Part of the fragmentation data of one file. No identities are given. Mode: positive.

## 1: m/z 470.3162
# Large
335.0131; 470.3158
# Medium
197.9898; 198.9977
# Small
129.8576; 144.8245; 281.0308; 307.8524; 310.1866; 317.7160; 319.2563; 333.9350; 441.0995; 445.9631

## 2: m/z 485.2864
# Large
335.0130; 349.0287; 485.2863
# Medium
198.9977
# Small
213.0135; 223.1483; 244.1084; 255.9215; 284.0432; 331.9690; 336.3951; 374.1610; 415.7948; 448.6825

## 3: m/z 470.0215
# Large
198.9978; 335.0132
# Medium
197.9899; 334.0053
# Small
122.9964; 142.0735; 196.9820; 206.9802; 228.0656; 262.2923; 299.1158; 330.8786; 420.5176; 470.0205

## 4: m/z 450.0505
# Large
159.0054; 313.0312
# Medium
295.0208; 314.0345; 450.0500
# Small
160.0088; 177.0114; 177.0160; 183.0742; 237.1500; 246.0753; 296.0239; 375.9854; 381.0596

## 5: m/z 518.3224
# Large
104.1076; 459.2468; 518.3198
# Medium
146.9821
# Small
100.9481; 145.1324; 243.7727; 312.8413; 313.3645; 366.7751; 371.6514; 458.2343; 469.0083; 496.9063

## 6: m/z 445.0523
# Large
173.0211; 295.0207; 309.0361; 445.0520
# Medium
159.0055
# Small
113.9783; 133.0139; 212.7564; 304.7928; 311.6737; 350.3577; 390.4204; 406.4597; 412.8955

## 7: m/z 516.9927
# Large
104.1077; 457.2313
# Medium
230.9454; 380.9765; 505.9177; 516.9916
# Small
191.0852; 222.1949; 240.9004; 311.2579; 341.0831; 346.3227; 362.6846; 500.2780

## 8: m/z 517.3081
# Large
104.1076; 146.9820; 457.2315; 517.3081
# Medium
244.1497; 345.9016; 380.9761; 394.1883; 426.4609; 458.2344; 459.2466; 470.5120; 470.6797
# Small
232.0406

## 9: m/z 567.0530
# Large
431.0363; 567.0522
# Medium
159.0054; 295.0205
# Small
107.8791; 166.9768; 232.2281; 251.0313; 270.0935; 432.0393; 433.1234; 461.5271; 468.5411; 522.9836

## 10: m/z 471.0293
# Large
198.9978; 335.0133; 471.0291
# Small
197.9900; 220.1103; 233.0903; 236.1632; 255.1817; 299.0381; 305.3433; 334.0656; 339.2800; 348.1885; 431.0612

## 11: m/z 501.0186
# Large
350.9871; 365.0028; 501.0184
# Medium
214.9717; 228.9872
# Small
155.9919; 267.1562; 293.2775; 329.6559; 354.3183; 366.0059; 421.1181; 429.2156; 475.6739

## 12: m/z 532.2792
# Large
532.2791
# Medium
104.1077; 473.2058
# Small
133.9005; 188.1350; 219.9717; 223.2280; 265.1691; 271.7505; 433.9091; 450.7643; 457.9784; 468.8049; 514.8094

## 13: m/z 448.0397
# Large
159.0054; 176.0080; 312.0233; 313.0310
# Medium
177.0159; 295.0206; 310.9947; 448.0393
# Small
116.9148; 120.0059; 350.8279; 362.7208; 407.1036; 419.7567

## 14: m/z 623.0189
# Large
350.9870; 487.0027; 623.0189
# Small
168.7951; 184.0733; 201.8874; 221.8798; 238.1405; 336.2622; 336.8411; 355.8029; 485.9945; 554.4976; 592.7025

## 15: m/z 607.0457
# Large
335.0131; 471.0294; 607.0451
# Small
198.9976; 238.2543; 246.9138; 293.3609; 321.0883; 349.7599; 368.8235; 378.7807; 442.9526; 472.1892; 486.6745

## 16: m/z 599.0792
# Large
599.0785
# Medium
327.0468; 463.0624
# Small
159.0054; 173.0211; 213.0695; 215.1558; 295.0206; 320.8772; 449.0463; 491.1638; 526.2238; 526.9225; 532.4633

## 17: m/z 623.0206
# Large
350.9870; 487.0028
# Medium
213.9637; 214.9716; 623.0188
# Small
238.1420; 336.0161; 349.9791; 351.9902; 361.8149; 400.1815; 472.0320; 485.0443; 561.8417

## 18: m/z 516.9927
# Large
104.1077; 457.2314
# Medium
146.9821; 458.2348
# Small
213.0372; 236.9164; 311.2575; 380.9767; 419.8708; 428.3508; 438.9337; 480.1747; 491.1379; 510.7038

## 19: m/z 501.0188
# Large
365.0024; 501.0182
# Medium
350.9868
# Small
112.9906; 121.9649; 131.8319; 199.9712; 228.9873; 232.0578; 241.0373; 418.3589; 445.1766; 466.7918; 484.1593

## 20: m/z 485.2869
# Large
198.9977; 213.0133; 349.0287; 485.2860
# Medium
212.9560; 213.9638; 335.0130
# Small
105.0737; 249.7474; 300.3207; 353.9715; 399.3014; 400.2881; 430.1672

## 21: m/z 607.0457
# Large
607.0449
# Medium
198.9976; 335.0131; 471.0285
# Small
176.1838; 222.8132; 238.2667; 264.9731; 334.2306; 371.1465; 414.1529; 484.4503; 494.9647; 569.2271

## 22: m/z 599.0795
# Large
599.0787
# Medium
327.0468; 449.0471; 463.0627
# Small
159.0056; 173.0212; 250.0351; 362.8698; 464.6587; 494.8751; 502.2740; 531.5199; 542.8083; 561.4503

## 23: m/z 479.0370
# Large
479.0365
# Medium
100.0496; 121.9310; 138.8390; 147.0549; 211.0751; 267.1257; 300.2288; 311.0292; 335.9140; 369.8239; 432.2485; 458.3349; 473.1483

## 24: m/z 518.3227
# Large
104.1077; 459.2469; 518.3203
# Medium
146.9820
# Small
147.1602; 205.2160; 243.8773; 381.9287; 400.9988; 445.0021; 457.2321; 458.2347; 472.0863; 508.5516

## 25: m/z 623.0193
# Large
350.9869
# Medium
214.9715; 487.0025
# Small
198.8297; 238.1517; 238.1547; 242.8532; 257.1466; 345.4089; 377.0681; 488.0065; 573.3661; 576.1489; 588.5273

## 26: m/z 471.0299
# Large
198.9977; 335.0131
# Medium
471.0286
# Small
197.9899

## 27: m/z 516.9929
# Large
104.1076; 457.2314
# Medium
146.9821
# Small
105.9745; 126.8386; 177.9436; 286.8301; 311.2574; 336.1317; 350.7843; 366.9607; 380.9766; 458.2349; 491.0888

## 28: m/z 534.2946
# Large
104.1077; 534.2943
# Medium
475.2209
# Small
157.0063; 226.0864; 264.1696; 289.7801; 303.3574; 304.2932; 329.3135; 334.9578; 368.0547; 402.1093; 414.9659

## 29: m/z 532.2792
# Large
104.1076; 473.2053; 532.2786
# Small
135.0232; 155.8451; 160.9083; 162.9559; 289.8954; 298.2209; 371.7535; 393.3328; 443.1938; 473.2263; 510.0833

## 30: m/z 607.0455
# Large
198.9978; 335.0132; 471.0289; 607.0448
# Small
197.9899; 238.2551; 311.3713; 371.9084; 391.7948; 393.1090; 465.1666; 472.0318; 491.1263; 592.5300

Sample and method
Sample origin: Bathymodiolus puteoserpentis
Method: AP-MALDI imaging, DHB matrix, positive mode
Study: MetaboLights MTBLS805 - GNPS Spatial metabolomics of in situ, host-microbe interactions (On-tissue MALDI imaging MS/MS assay)
Keywords: GNPS Metabolomics MetaboLights
MassIVE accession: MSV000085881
